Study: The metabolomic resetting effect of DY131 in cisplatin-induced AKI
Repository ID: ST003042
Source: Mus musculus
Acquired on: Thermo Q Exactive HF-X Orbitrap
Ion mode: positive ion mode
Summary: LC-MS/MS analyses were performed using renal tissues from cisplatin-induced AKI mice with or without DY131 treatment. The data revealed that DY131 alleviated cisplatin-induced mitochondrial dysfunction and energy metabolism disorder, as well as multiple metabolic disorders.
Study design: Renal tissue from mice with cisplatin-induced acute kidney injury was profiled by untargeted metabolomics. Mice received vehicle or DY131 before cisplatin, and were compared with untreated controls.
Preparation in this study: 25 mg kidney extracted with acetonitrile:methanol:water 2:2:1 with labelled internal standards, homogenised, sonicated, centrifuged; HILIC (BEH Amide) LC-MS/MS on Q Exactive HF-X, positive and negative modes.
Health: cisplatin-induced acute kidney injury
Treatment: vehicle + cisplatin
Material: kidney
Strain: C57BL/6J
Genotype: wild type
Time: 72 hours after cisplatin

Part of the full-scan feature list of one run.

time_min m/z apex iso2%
6.37 128.1 2.5e5 -
6.37 126.1 1.7e5 -
6.37 237.2 6.9e4 -
6.37 216.1 3.5e4 -
6.38 199.1 2.1e5 -
6.38 197.1 1.6e5 -
6.38 143.1 1.1e5 -
6.38 380.2 8.1e4 -
6.38 252.1 7.9e4 -
6.38 131.1 5.9e4 -
6.38 173.1 4.5e4 -
6.38 227.1 3.3e4 -
6.40 76.0 3.0e5 -
6.40 367.1 1.6e5 -
6.40 243.1 1.4e5 -
6.40 213.1 1.3e5 -
6.40 119.1 7.5e4 -
6.40 430.2 5.7e4 -
6.40 239.1 3.3e4 -
6.40 344.0 3.3e4 -
6.40 566.2 3.1e4 -
6.40 167.1 3.0e4 -
6.40 161.1 2.6e4 -
6.40 183.1 2.5e4 -
6.41 244.1 2.8e5 -
6.41 278.1 2.5e5 -
6.41 156.1 1.2e5 -
6.41 168.1 7.8e4 -
6.41 294.0 7.8e4 -
6.41 153.1 6.9e4 -
6.41 375.1 5.9e4 -
6.41 268.1 4.7e4 -
6.41 159.1 4.4e4 -
6.41 435.2 4.1e4 -
6.41 201.0 3.8e4 -
6.41 374.2 3.4e4 -
6.43 180.1 1.2e5 -
6.43 290.1 2.3e4 -
6.43 304.1 2.0e4 -
6.45 298.1 1.9e4 -
6.46 279.1 4.2e5 -
6.46 208.2 2.7e5 -
6.46 184.1 7.2e4 -
6.46 288.1 5.3e4 -
6.46 248.1 4.7e4 -
6.46 135.1 4.0e4 -
6.46 281.1 4.0e4 -
6.46 310.2 3.9e4 -
6.46 386.1 3.8e4 -
6.46 291.1 2.2e4 -
6.46 433.1 2.2e4 -
6.48 330.2 1.8e5 -
6.48 204.0 1.7e5 -
6.48 273.2 5.5e4 -
6.48 150.0 5.4e4 -
6.48 224.1 3.8e4 -
6.49 160.1 3.4e5 -
6.49 122.1 3.2e5 -
6.49 422.1 3.1e5 -
6.49 260.1 1.6e5 -
6.49 158.1 1.2e5 -
6.49 188.0 8.3e4 -
6.49 182.1 6.8e4 -
6.49 194.2 6.1e4 -
6.49 138.1 5.0e4 -
6.49 275.1 3.8e4 -
6.51 145.0 3.8e5 -
6.51 166.1 3.1e5 -
6.51 157.1 2.3e5 -
6.51 165.1 2.2e5 -
6.51 226.2 9.7e4 -
6.51 140.1 7.4e4 -
6.51 209.1 4.0e4 -
6.51 525.1 1.7e4 -
6.53 206.1 2.7e5 -
6.53 232.1 7.7e4 -
6.54 112.1 2.9e5 -
6.54 95.1 1.2e5 -
6.56 110.1 3.8e5 -
6.56 292.1 7.8e4 -
6.57 359.1 2.6e5 -
6.57 274.1 2.0e5 -
6.57 280.1 1.5e5 -
6.57 242.2 1.3e5 -
6.57 207.0 9.5e4 -
6.57 337.1 5.8e4 -
6.57 198.1 3.5e4 -
6.59 151.0 3.1e5 -
6.59 152.0 1.7e5 -
6.59 203.1 1.5e5 -
6.59 146.6 1.4e5 -
6.59 147.6 1.4e5 -
6.59 331.1 1.0e5 -
6.59 187.0 1.0e5 -
6.59 527.1 9.8e4 -
6.59 129.6 9.2e4 -
6.59 353.1 5.2e4 -
6.60 220.1 2.6e5 -
6.60 236.1 1.7e5 -
6.60 278.1 1.4e5 -
6.60 247.1 8.0e4 -
6.60 98.1 6.5e4 -
6.60 290.1 5.9e4 -
6.60 209.2 4.0e4 -
6.60 75.1 2.5e4 -
6.62 221.0 1.7e5 -
6.62 113.1 1.5e5 -
6.62 139.1 1.4e5 -
6.62 212.0 8.0e4 -
6.62 237.2 6.5e4 -
6.63 262.1 2.6e5 -
6.63 307.0 1.6e5 -
6.63 137.1 1.4e5 -
6.63 213.1 1.2e5 -
6.63 270.1 5.5e4 -
6.65 234.1 3.1e5 -
6.65 211.1 2.5e5 -
6.65 379.1 6.3e4 -
6.65 204.1 5.4e4 -
6.66 247.1 2.8e5 -
6.66 212.2 1.3e5 -
6.66 155.1 9.0e4 -
6.66 124.1 8.1e4 -
6.66 89.1 6.9e4 -
6.66 288.2 6.3e4 -
6.68 346.2 3.6e5 -
6.68 216.1 1.8e5 -
6.68 115.1 1.1e5 -
6.68 197.1 7.2e4 -
6.69 332.2 1.8e5 -
6.69 90.1 1.6e5 -
6.69 225.2 9.3e4 -
6.71 245.1 1.3e5 -
6.71 325.1 9.7e4 -
6.71 153.1 8.5e4 -
6.72 246.1 2.6e5 -
6.72 371.1 2.5e5 -
6.72 190.1 2.0e5 -
6.77 140.0 3.0e5 -
6.77 240.1 2.0e5 -
6.78 86.1 3.3e5 -
6.78 501.2 2.7e5 -
6.80 225.2 1.3e5 -
6.81 208.2 3.2e5 -
6.81 233.1 2.9e5 -
6.83 348.1 4.1e5 -
6.83 385.1 1.7e5 -
6.83 242.1 1.6e5 -
6.83 212.1 1.2e5 -
6.83 256.2 6.3e4 -
6.84 406.1 1.5e5 -
6.84 155.0 1.4e5 -
6.84 91.0 1.4e5 -
6.84 325.1 1.4e5 -
6.84 371.1 1.2e5 -
6.86 231.1 2.9e5 -
6.86 307.0 2.6e5 -
6.86 107.0 1.3e5 -
6.88 275.1 2.8e5 -
6.88 175.1 1.6e5 -
6.88 262.1 1.1e5 -
6.88 153.1 9.8e4 -
6.88 206.1 7.2e4 -
6.88 152.1 5.9e4 -
6.88 310.1 5.1e4 -
6.89 254.0 2.9e5 -
6.89 99.0 2.9e5 -
6.89 173.0 2.5e5 -
6.89 140.0 1.9e5 -
6.89 233.1 1.4e5 -
6.89 113.1 1.3e5 -
6.91 320.2 2.1e5 -
6.91 225.2 1.8e5 -
6.91 139.1 1.3e5 -
6.91 201.0 9.0e4 -
6.91 269.0 6.4e4 -
6.92 308.1 3.0e5 -
6.92 376.2 1.9e5 -
6.92 186.1 1.4e5 -
6.92 94.1 3.7e4 -
6.94 364.1 2.1e5 -
6.94 144.1 1.1e5 -
6.94 243.1 1.0e5 -
6.97 203.1 1.9e5 -
6.97 89.1 1.5e5 -
6.97 237.2 8.2e4 -
6.97 80.0 6.7e4 -
6.98 214.0 1.9e5 -
6.98 288.3 1.1e5 -
6.98 194.1 7.7e4 -
7.00 256.1 2.6e5 -
7.01 365.1 3.7e5 -
7.01 192.0 2.1e5 -
7.01 381.1 1.9e5 -
7.03 250.1 4.1e5 -
7.03 296.1 8.5e4 -
7.06 233.1 2.4e5 18
7.06 201.1 3.5e4 -
7.07 208.2 2.8e5 -
7.07 115.1 3.4e4 -
